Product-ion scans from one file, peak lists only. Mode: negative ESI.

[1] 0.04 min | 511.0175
m/e: 141.0171 183.0053 265.0083 347.0120 428.9148 368.8947 59.0140 101.0020 386.9056 468.9113 352.9175 410.9042 270.9241 65.8847 328.8895 266.9394 139.1160 179.9392
Abundance: 1000 453 372 326 190 179 152 150 104 91 90 83 69 58 57 56 52 51

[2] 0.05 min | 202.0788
m/e: 59.0138 141.9364 159.8939 99.9259 60.0172 78.9592 183.9132 159.8792 122.0576 68.9397
Abundance: 1000 651 203 148 147 98 86 65 63 57

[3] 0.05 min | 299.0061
m/e: 217.0032 59.0139 174.9927
Abundance: 1000 185 110

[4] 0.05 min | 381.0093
m/e: 217.0033 59.0139 174.9926 299.0063
Abundance: 1000 93 51 40

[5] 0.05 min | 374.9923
m/e: 217.0032 59.0139 174.9927 374.9930
Abundance: 1000 152 112 105

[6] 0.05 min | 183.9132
m/e: 183.9135 121.9231 165.9129 165.9036
Abundance: 1000 112 102 52

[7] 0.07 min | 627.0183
m/e: 217.0032 299.0064 381.0101 59.0140 141.0172 380.9262 463.0104 65.0374 53.0560 95.1108 195.9733 181.0685 214.9602
Abundance: 1000 401 122 63 53 30 26 19 17 16 16 16 16

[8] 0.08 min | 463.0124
m/e: 217.0032 299.0064 59.0139 174.9926 381.0104
Abundance: 1000 145 45 30 11

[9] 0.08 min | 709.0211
m/e: 217.0029 299.0061 381.0095 141.0172 59.0139 463.0127 380.9275 358.4077 390.8505 380.0461 358.3146 232.1905 564.6046 541.4086 163.0681 82.0936
Abundance: 1000 355 182 158 144 73 59 51 43 38 36 35 35 35 33 32

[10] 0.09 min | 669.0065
m/e: 340.9941 176.9881 258.9912 422.9973 59.0139 141.0170 217.0032 118.9699 617.7609 62.9133 143.0518 474.0973 310.3734 83.9548 163.1008 62.9662 54.0458
Abundance: 1000 967 945 521 199 182 143 60 56 55 53 50 46 45 44 43 42

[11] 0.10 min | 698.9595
m/e: 452.9514 294.9624 534.9540 59.0139 141.0169 334.9755 217.0031 616.9601 116.9726 310.9209 301.6816 92.9278 244.1665
Abundance: 1000 751 534 171 148 73 62 51 49 47 45 44 37

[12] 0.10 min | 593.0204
m/e: 141.0172 265.0086 183.0056 347.0120 59.0139 428.9059 270.9189 352.9178 101.0022 336.2264 488.6581 334.9769 468.9084 91.8577
Abundance: 1000 523 467 398 342 332 282 203 191 102 102 101 99 91

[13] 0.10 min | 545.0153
m/e: 217.0032 299.0064 381.0094 380.9265 141.0171 59.0139 174.9924 316.9342 489.7753 315.1438 235.2073 284.0488 131.0719
Abundance: 1000 253 53 42 28 27 17 15 12 12 11 10 10

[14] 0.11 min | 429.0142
m/e: 141.0172 368.8938 183.0054 265.0085 386.9060 59.0140 101.0022 252.9158 270.9256 410.9051 292.8532 274.2505 160.8210 58.9206 146.9210 68.9108
Abundance: 1000 528 459 338 317 241 212 172 146 132 100 100 97 96 91 86

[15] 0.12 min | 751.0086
m/e: 176.9887 340.9943 141.0171 258.9913 422.9972 59.0140 504.9998 116.9728 150.8101 450.0242 445.7126
Abundance: 1000 913 831 809 474 399 212 157 149 136 133

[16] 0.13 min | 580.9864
m/e: 334.9777 176.9883 416.9811 217.0034 498.9834 141.0171 292.9672
Abundance: 1000 208 173 46 21 17 16

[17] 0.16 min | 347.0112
m/e: 141.0172 183.0051 59.0139 101.0021 265.0088 95.9297 73.0348 336.7978 235.8056 94.8607 52.9388 188.1795
Abundance: 1000 499 347 325 97 51 50 47 46 45 44 43

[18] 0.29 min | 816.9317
m/e: 141.0171 59.0139 412.9369 652.9314 570.9276 116.9726 168.2035 384.9375 312.1720 141.0236 269.8848 754.1285 240.2906
Abundance: 1000 723 696 639 622 435 254 243 242 235 228 212 205

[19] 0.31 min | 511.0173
m/e: 141.0171 183.0052 265.0084 347.0110 428.9143 101.0021 59.0140 368.8923 352.9174 223.0202 428.8619 426.9027 410.9067 73.9761 270.9274 170.8244 386.8485 221.8349 424.9877 237.0117
Abundance: 1000 537 470 257 246 168 163 111 101 99 87 72 68 65 64 63 61 61 59 58

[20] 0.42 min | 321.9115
m/e: 303.8471 261.8909 243.8806 205.9839 137.9510 139.9038 175.1551
Abundance: 1000 841 646 140 134 132 108

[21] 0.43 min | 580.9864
m/e: 334.9775 176.9883 416.9811 217.0032 498.9822 59.0139 438.9584 292.9672
Abundance: 1000 274 167 48 22 12 11 11

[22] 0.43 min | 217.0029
m/e: 59.0139 217.0031 174.9926
Abundance: 1000 994 525

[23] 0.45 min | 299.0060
m/e: 217.0032 59.0139 174.9927
Abundance: 1000 206 132

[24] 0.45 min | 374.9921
m/e: 217.0032 59.0139 174.9927 374.9929
Abundance: 1000 145 105 100

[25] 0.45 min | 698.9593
m/e: 452.9516 294.9623 534.9537 141.0169 59.0139 334.9766 392.9254 74.9960 616.9549 254.8715 176.9888 109.0649 195.1804 265.3292 216.1682
Abundance: 1000 826 415 208 135 123 56 55 54 48 48 47 41 40 37

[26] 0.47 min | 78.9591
m/e: 78.9591 78.9190
Abundance: 1000 376

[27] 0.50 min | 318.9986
m/e: 161.0107 236.9924 194.9817 318.9998 176.9884 217.0033 176.9729 117.0209 59.0139 276.9710 294.9822 201.0257 154.9408 134.9775 275.0107
Abundance: 1000 776 408 396 320 104 93 63 61 39 36 17 16 15 10

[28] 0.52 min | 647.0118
m/e: 318.9997 401.0039 59.0139 161.0110 141.0172 336.9927 483.0050 522.9813 176.9879 236.9175 86.0669 476.6808 490.6957 217.0033 116.9724 61.9916 587.8593 75.0557
Abundance: 1000 247 162 150 143 111 95 67 58 56 55 49 48 48 48 43 41 40

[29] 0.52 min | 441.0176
m/e: 217.0032 359.0153 276.9312 201.0260 194.9401 194.9282 59.0139 358.9347 358.8914 258.9325 194.9554 376.9444 108.0422 109.0913 143.8887
Abundance: 1000 340 298 197 109 102 97 95 72 52 47 35 30 28 26

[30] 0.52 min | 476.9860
m/e: 171.0148 449.2667 227.1714 206.8406 145.0984 414.2338 451.0059
Abundance: 1000 917 900 870 861 733 728
